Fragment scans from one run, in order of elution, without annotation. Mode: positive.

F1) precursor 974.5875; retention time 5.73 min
strong (>30%): 780.5565 855.5757
medium (5-30%): 974.5870 878.5240 184.0727

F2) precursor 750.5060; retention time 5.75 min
strong (>30%): 718.5403 578.5218
medium (5-30%): 184.0730 551.5078
weak (<5%): 609.4890 750.5024 577.5194

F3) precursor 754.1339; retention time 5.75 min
strong (>30%): 718.5337 578.5221
medium (5-30%): 750.5601 609.4921 184.0731 577.5222

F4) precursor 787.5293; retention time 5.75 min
strong (>30%): 778.5374
medium (5-30%): 719.4609 595.4692 573.4877

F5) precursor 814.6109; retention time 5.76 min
strong (>30%): 756.5553
medium (5-30%): 814.6067 184.0732 812.5333 627.5357
weak (<5%): 671.5040

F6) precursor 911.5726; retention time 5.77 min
strong (>30%): 830.5728 184.0733 651.5349
medium (5-30%): 911.5640

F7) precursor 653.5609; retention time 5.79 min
strong (>30%): 651.5359
medium (5-30%): 627.5355

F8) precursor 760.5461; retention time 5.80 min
strong (>30%): 597.4902 738.5110
medium (5-30%): 311.2588 184.0734

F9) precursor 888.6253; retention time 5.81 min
strong (>30%): 628.5407 830.5734 651.5374
medium (5-30%): 627.5364 852.5533 341.3067 342.3092
weak (<5%): 184.0733

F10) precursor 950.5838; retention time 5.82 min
strong (>30%): 628.5416 756.5580 830.5759
medium (5-30%): 950.5870 627.5359 888.5724 184.0732 341.3060 651.5383 342.3095

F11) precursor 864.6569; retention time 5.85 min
strong (>30%): 806.5723
medium (5-30%): 184.0738

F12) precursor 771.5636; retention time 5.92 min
strong (>30%): 184.0734 744.5555 771.5660
weak (<5%): 185.0759

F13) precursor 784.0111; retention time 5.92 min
strong (>30%): 184.0728 185.0752
medium (5-30%): 781.0978
weak (<5%): 771.5606

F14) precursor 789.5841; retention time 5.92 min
strong (>30%): 648.5070 604.5385
medium (5-30%): 647.5041 184.0734 783.5754 603.5353

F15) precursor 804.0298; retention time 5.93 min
strong (>30%): 648.5084 604.5375 745.5588 789.5243
medium (5-30%): 184.0721 647.5049 603.5400

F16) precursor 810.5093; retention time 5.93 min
strong (>30%): 745.5588 648.5076 184.0730 616.1763
medium (5-30%): 604.5421 789.5306 185.0772 803.6036 669.4901 186.0776

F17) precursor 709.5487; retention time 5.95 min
strong (>30%): 369.3517 709.5482
medium (5-30%): 184.0731 185.0757 161.1320 186.0775 147.1156
weak (<5%): 259.2420

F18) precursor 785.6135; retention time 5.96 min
strong (>30%): 184.0734 745.5587
medium (5-30%): 185.0763 186.0778

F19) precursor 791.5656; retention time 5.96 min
strong (>30%): 785.5797
medium (5-30%): 184.0730 185.0762 784.5787 186.0779

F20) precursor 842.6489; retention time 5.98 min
strong (>30%): 784.5776
medium (5-30%): 783.5751 818.5697 184.0732

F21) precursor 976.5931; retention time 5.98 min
strong (>30%): 782.5715 784.5780
medium (5-30%): 976.6006 184.0730 842.6313 783.5748

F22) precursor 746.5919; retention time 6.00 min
strong (>30%): 599.5054
medium (5-30%): 184.0735 740.5206 185.0762 385.2748

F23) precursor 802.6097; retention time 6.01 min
strong (>30%): 744.5552 794.5716
medium (5-30%): 184.0737 802.6036

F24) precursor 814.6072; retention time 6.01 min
strong (>30%): 756.5560 184.0735
medium (5-30%): 744.5558 673.5210 629.5448
weak (<5%): 802.5859

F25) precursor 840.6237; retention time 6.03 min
strong (>30%): 782.5706
medium (5-30%): 840.6176 184.0733 653.5518 655.5579
weak (<5%): 838.5624

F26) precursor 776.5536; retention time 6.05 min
strong (>30%): 770.5739 184.0735 635.5063
medium (5-30%): 591.5375
weak (<5%): 604.5389

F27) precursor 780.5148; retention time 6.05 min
strong (>30%): 184.0731 776.5444 635.5048 770.5710
medium (5-30%): 591.5352
weak (<5%): 604.5369 778.0934

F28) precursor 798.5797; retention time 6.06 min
strong (>30%): 780.5558 786.5880 798.5786 599.5062 740.5245
medium (5-30%): 184.0731 786.5071 645.4839
weak (<5%): 785.5813

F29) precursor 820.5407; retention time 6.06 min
strong (>30%): 798.5801 385.2753 780.5564 599.5032 184.0729 786.5902 740.5225
medium (5-30%): 338.3062 786.5106 635.5299

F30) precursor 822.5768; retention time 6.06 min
strong (>30%): 820.5841
medium (5-30%): 184.0729 385.2747 798.5823 780.5579 599.4978 786.5858
weak (<5%): 623.5043 764.5274 338.3064

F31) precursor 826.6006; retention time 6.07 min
strong (>30%): 822.5974 820.5816 641.5515 627.5336
medium (5-30%): 184.0731 385.2779 768.5572 764.5358 798.5806 780.5530

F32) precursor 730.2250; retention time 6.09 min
strong (>30%): 705.5917 184.0730

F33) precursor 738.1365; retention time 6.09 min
strong (>30%): 705.5947 729.5942 184.0728 730.5982

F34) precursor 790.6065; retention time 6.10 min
strong (>30%): 649.5189 732.5551
medium (5-30%): 184.0730

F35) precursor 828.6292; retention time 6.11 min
strong (>30%): 769.4792 645.4857 807.5746
medium (5-30%): 184.0730 770.5687 623.5021 185.0754

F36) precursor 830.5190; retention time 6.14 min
strong (>30%): 184.0734 782.5703
medium (5-30%): 771.4875 647.4991

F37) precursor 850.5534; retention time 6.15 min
strong (>30%): 830.5668 665.5513 850.5641
medium (5-30%): 647.4980 782.5737 771.4902 184.0727
weak (<5%): 355.0685

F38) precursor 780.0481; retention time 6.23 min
strong (>30%): 772.5273 385.2748
medium (5-30%): 388.2624 631.5076 184.0727 759.5715 758.5705

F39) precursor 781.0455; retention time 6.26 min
strong (>30%): 761.5812
medium (5-30%): 184.0733 721.4794 597.4861 185.0770 186.0779
weak (<5%): 760.5790 575.5040

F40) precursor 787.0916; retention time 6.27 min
strong (>30%): 184.0733 780.5532
medium (5-30%): 185.0767 761.5841 186.0778 721.4810 597.4866
weak (<5%): 784.1053

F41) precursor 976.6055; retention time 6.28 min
strong (>30%): 786.5921 782.5720
medium (5-30%): 184.0730 976.6035

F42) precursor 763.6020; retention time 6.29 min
strong (>30%): 623.5036
medium (5-30%): 184.0716 186.0764 185.0751

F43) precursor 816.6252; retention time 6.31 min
strong (>30%): 758.5712 184.0726
medium (5-30%): 808.5853 816.6146

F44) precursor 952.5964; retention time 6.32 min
strong (>30%): 758.5723
medium (5-30%): 184.0723 952.6029 816.6077

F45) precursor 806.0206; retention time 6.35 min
strong (>30%): 784.5883 184.0726 747.5710
medium (5-30%): 650.5237 522.3442 802.6023 746.4884 622.4847 502.3292 504.3388

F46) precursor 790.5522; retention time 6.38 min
strong (>30%): 649.5181 184.0733
medium (5-30%): 605.5510 760.5789
weak (<5%): 788.0740

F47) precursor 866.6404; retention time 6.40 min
strong (>30%): 808.5869 655.5675
medium (5-30%): 866.6317 840.5746 184.0731 782.5699 681.5793

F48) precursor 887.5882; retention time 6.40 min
strong (>30%): 808.5883
medium (5-30%): 866.6275 887.5971 184.0730 655.5699 681.5797 840.5793 627.5358

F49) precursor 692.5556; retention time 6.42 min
strong (>30%): 575.5042
medium (5-30%): 692.5580 577.5190 184.0733

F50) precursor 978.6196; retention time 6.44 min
strong (>30%): 784.5875 787.5969
medium (5-30%): 978.6164 184.0738

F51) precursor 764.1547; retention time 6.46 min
strong (>30%): 736.5449
medium (5-30%): 184.0740 731.6079 361.2739 387.2886 376.2639 595.5126
weak (<5%): 373.2740

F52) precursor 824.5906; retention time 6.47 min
strong (>30%): 625.5208 766.5707 824.5999
medium (5-30%): 339.2916 184.0739

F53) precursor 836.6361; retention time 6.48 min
strong (>30%): 184.0738 834.6041
medium (5-30%): 185.0768 186.0784 651.5368
weak (<5%): 833.9663

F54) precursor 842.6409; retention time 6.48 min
strong (>30%): 784.5872
medium (5-30%): 836.6096 842.6393 184.0735

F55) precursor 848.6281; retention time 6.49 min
strong (>30%): 784.5865
medium (5-30%): 790.5729 184.0735 842.6373

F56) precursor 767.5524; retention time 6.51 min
strong (>30%): 626.5233 184.0738
medium (5-30%): 185.0764 625.5214 601.5201 765.1537 339.2910 340.2943
weak (<5%): 527.3339

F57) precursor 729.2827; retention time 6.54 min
strong (>30%): 607.5093 563.5039 704.5538
medium (5-30%): 184.0740 279.2696
weak (<5%): 704.4993

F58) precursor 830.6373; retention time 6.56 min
strong (>30%): 816.5911 772.5862
medium (5-30%): 184.0736 810.6005 830.6346 758.5732
weak (<5%): 631.5657 675.5345

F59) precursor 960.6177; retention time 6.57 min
strong (>30%): 772.5870 766.5739 816.5908
medium (5-30%): 184.0733 830.5704 830.6359 960.6046 810.5986

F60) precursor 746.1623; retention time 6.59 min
strong (>30%): 674.5098 311.2583
medium (5-30%): 364.2605 184.0726 508.2811 533.4967
weak (<5%): 735.5667

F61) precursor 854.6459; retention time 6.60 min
strong (>30%): 793.5945 184.0732 796.5824
medium (5-30%): 735.5787 185.0764 652.5379 669.5801

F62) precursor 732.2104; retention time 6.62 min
strong (>30%): 589.5194 730.5349 184.0723
medium (5-30%): 724.5280 361.2721 364.2628
weak (<5%): 583.5067

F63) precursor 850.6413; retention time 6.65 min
strong (>30%): 760.5866 818.6049
medium (5-30%): 184.0730 792.5911 677.5467

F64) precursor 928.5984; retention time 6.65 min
strong (>30%): 760.5858 734.5679 792.5906 818.6121
medium (5-30%): 184.0721 928.5948 850.6352 677.5593

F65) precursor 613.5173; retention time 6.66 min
strong (>30%): 613.5217
medium (5-30%): 327.2868 445.3637
weak (<5%): 203.1777 307.3115 193.0959 165.0938 139.0748 445.3799 195.1132

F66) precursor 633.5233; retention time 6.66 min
strong (>30%): 633.5215 613.5192
medium (5-30%): 327.2906 445.3648 305.2807 213.1627
weak (<5%): 417.3711 307.2979 287.2686

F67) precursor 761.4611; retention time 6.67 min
strong (>30%): 184.0734 185.0757
medium (5-30%): 759.1844

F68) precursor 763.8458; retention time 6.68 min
strong (>30%): 184.0743 185.0773
medium (5-30%): 186.0786 761.5936 761.1818

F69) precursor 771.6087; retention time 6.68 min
strong (>30%): 763.5987 184.0738
medium (5-30%): 771.6040 185.0772 186.0784
weak (<5%): 760.5869

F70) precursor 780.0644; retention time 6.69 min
strong (>30%): 763.5960 771.6036
medium (5-30%): 760.5901 504.3457 630.5473 478.3302 184.0733
weak (<5%): 577.5234 479.3308 578.5294

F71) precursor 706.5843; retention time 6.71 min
strong (>30%): 583.5109 706.5748 184.0727
medium (5-30%): 279.2674

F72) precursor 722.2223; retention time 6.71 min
strong (>30%): 706.5744 583.5092
medium (5-30%): 184.0726 279.2676

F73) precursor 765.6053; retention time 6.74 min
strong (>30%): 762.5950 765.5954 184.0730
medium (5-30%): 185.0764 186.0772 385.2739 761.5938 624.5087

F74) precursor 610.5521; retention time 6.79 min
strong (>30%): 264.2692 520.5100
medium (5-30%): 282.2810 502.4996 252.2710 283.2634
weak (<5%): 538.5176 490.5017

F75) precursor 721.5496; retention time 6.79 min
strong (>30%): 580.5293 721.5502 520.5095 610.5764 264.2691 610.5336
medium (5-30%): 579.5285 283.2633 578.5239 282.2802

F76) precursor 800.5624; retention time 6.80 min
strong (>30%): 184.0738 786.6033

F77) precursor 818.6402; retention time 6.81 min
strong (>30%): 760.5862 184.0730 800.6058 786.6024
medium (5-30%): 385.2756 633.5821 677.5452
weak (<5%): 416.2929

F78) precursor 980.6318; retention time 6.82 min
strong (>30%): 786.6010 834.6031
medium (5-30%): 980.6340 184.0730

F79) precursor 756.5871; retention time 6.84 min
strong (>30%): 748.5866 756.5826 184.0733
medium (5-30%): 615.5328 577.5193
weak (<5%): 718.5457

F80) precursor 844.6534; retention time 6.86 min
strong (>30%): 786.6035 184.0739
medium (5-30%): 844.6536 810.6016

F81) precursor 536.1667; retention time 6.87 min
strong (>30%): 536.1645 299.0630 281.0521 503.1099
medium (5-30%): 147.0650 519.1382 415.0370 326.9713 149.0442 341.0193

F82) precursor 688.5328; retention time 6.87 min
strong (>30%): 299.0629 536.1632 688.5256 503.1058
medium (5-30%): 281.0532 344.9746 415.0389 519.1395 390.2797 299.2577

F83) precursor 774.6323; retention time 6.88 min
strong (>30%): 762.5748 184.0736 385.2747
medium (5-30%): 378.2776 621.5243

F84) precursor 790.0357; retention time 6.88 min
strong (>30%): 184.0740 774.6019 185.0769
medium (5-30%): 186.0783 787.1077
weak (<5%): 762.5535

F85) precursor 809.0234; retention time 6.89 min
strong (>30%): 651.5355
medium (5-30%): 749.5080 625.5164 184.0737

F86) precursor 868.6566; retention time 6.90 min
strong (>30%): 810.6016
medium (5-30%): 832.5847 868.6545 184.0733 814.6201

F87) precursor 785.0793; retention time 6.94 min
strong (>30%): 603.5363
medium (5-30%): 184.0737
weak (<5%): 744.5627

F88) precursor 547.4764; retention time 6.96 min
strong (>30%): 547.4730
medium (5-30%): 263.2577 262.2541
weak (<5%): 529.5159 305.1394 250.2549 264.2703 545.7380 265.2707 280.2615

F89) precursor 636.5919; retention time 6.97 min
strong (>30%): 627.5363
medium (5-30%): 341.3043 636.5931

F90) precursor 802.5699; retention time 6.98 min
strong (>30%): 744.5811 603.5352
medium (5-30%): 714.5436 184.0736 337.2754 413.3065
weak (<5%): 627.5402 661.5585

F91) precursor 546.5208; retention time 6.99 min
strong (>30%): 546.5249 262.2515
medium (5-30%): 264.2692 280.2605 528.5156 250.2561

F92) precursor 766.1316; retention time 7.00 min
strong (>30%): 720.5936 184.0733
weak (<5%): 388.2940

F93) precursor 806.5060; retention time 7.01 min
strong (>30%): 665.5518 790.5397
medium (5-30%): 627.5339 184.0725 790.6129 649.5170 747.4958 763.4598 748.5875

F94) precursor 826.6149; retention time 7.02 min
strong (>30%): 826.6205 806.5753
medium (5-30%): 627.5353 665.5516 768.5568 184.0726
weak (<5%): 185.0759 790.5394 763.4594 341.3054

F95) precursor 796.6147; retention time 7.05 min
strong (>30%): 796.6096 653.5520
medium (5-30%): 655.5579 184.0735 794.5912
weak (<5%): 654.5568

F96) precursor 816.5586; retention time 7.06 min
strong (>30%): 816.5578 797.6243 758.5706
medium (5-30%): 184.0729 796.6133 656.5598 675.5309 655.5585 773.5133 757.5126

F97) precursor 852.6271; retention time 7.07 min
strong (>30%): 816.5534 852.6290 794.6012
medium (5-30%): 758.5712 653.5515 797.6262 184.0732 675.5312
weak (<5%): 773.5127

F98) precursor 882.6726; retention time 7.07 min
strong (>30%): 824.6176 794.5984 852.6253
medium (5-30%): 882.6714 816.5657 653.5529 184.0731 816.6201 758.5671 797.6247

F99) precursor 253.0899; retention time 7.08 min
strong (>30%): 195.0356 59.0636
medium (5-30%): 116.9684 237.0824 253.0891

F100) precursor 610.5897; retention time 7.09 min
strong (>30%): 610.5880
medium (5-30%): 59.0637 573.4894 337.2748 311.2592 608.5247
weak (<5%): 575.4930 591.4969 534.5255 264.2697

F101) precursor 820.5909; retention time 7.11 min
strong (>30%): 818.6075 184.0734
medium (5-30%): 760.5820 762.6003 679.5662 759.6390

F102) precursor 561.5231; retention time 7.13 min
strong (>30%): 561.5251 264.2694 516.5135
medium (5-30%): 195.0349 305.2848 371.0550 279.2729
weak (<5%): 514.8940 95.0862 239.2371

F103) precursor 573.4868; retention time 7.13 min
strong (>30%): 573.4879 561.5247
medium (5-30%): 264.2684 516.5128 195.0379 305.2855
weak (<5%): 279.2718

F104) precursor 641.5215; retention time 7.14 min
strong (>30%): 611.5912 573.4883
medium (5-30%): 611.5453 561.5313 591.4951
weak (<5%): 591.5245 355.3215

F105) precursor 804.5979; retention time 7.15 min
strong (>30%): 800.6182 184.0735 746.6077

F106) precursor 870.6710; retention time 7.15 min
strong (>30%): 812.6183
medium (5-30%): 800.6180 870.6711 746.6073 184.0730 804.5676

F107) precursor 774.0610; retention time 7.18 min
strong (>30%): 629.5521 770.5912
medium (5-30%): 184.0733
weak (<5%): 632.5618

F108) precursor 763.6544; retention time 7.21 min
strong (>30%): 184.0731 185.0757
medium (5-30%): 761.1924

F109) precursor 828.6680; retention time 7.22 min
strong (>30%): 785.6517 770.6002 785.5817 184.0728
medium (5-30%): 726.5143 602.5195 629.5511

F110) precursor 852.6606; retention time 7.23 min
strong (>30%): 794.6074 770.6047 828.6345
medium (5-30%): 184.0732 785.6529 785.5934 792.5190 653.5544
weak (<5%): 629.5507

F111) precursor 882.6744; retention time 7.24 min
strong (>30%): 824.6185 794.6039 852.6417
medium (5-30%): 882.6737 184.0728 770.6074 792.5161 828.6321

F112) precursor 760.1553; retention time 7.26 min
strong (>30%): 728.5594 339.2897 337.2742
medium (5-30%): 184.0730 390.2752 587.5420 392.2942 365.3065 617.5097
weak (<5%): 618.5529

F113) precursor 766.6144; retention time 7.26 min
strong (>30%): 184.0735 762.6035
medium (5-30%): 389.3052 378.2779 625.5454

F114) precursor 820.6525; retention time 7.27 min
strong (>30%): 762.6031 184.0736 811.6706

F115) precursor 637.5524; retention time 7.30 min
strong (>30%): 637.5543 599.5052 617.5135 634.5417 337.2748
medium (5-30%): 339.2908 335.2600 307.3006 579.5414 611.5435

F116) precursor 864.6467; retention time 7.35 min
strong (>30%): 864.6497 791.6269
medium (5-30%): 184.0730
weak (<5%): 790.6303 791.5603 806.5764

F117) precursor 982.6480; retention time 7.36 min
strong (>30%): 788.6183 982.6486
medium (5-30%): 838.6339 184.0732 864.6486

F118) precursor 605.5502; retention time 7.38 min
strong (>30%): 605.5511 264.2694 548.5410
medium (5-30%): 282.2804 252.2684 530.5274
weak (<5%): 566.5533

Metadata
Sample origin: Rattus norvegicus
Preparation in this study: Lipid extraction from supraspinatus muscle.
Time: 30 days after surgery
Material: supraspinatus muscle
Setting: left shoulder
Health: rotator cuff tear
Dataset: Metabolomics Workbench ST000666 - GNPS - Rat Rotator Cuff Lipidomics
Repository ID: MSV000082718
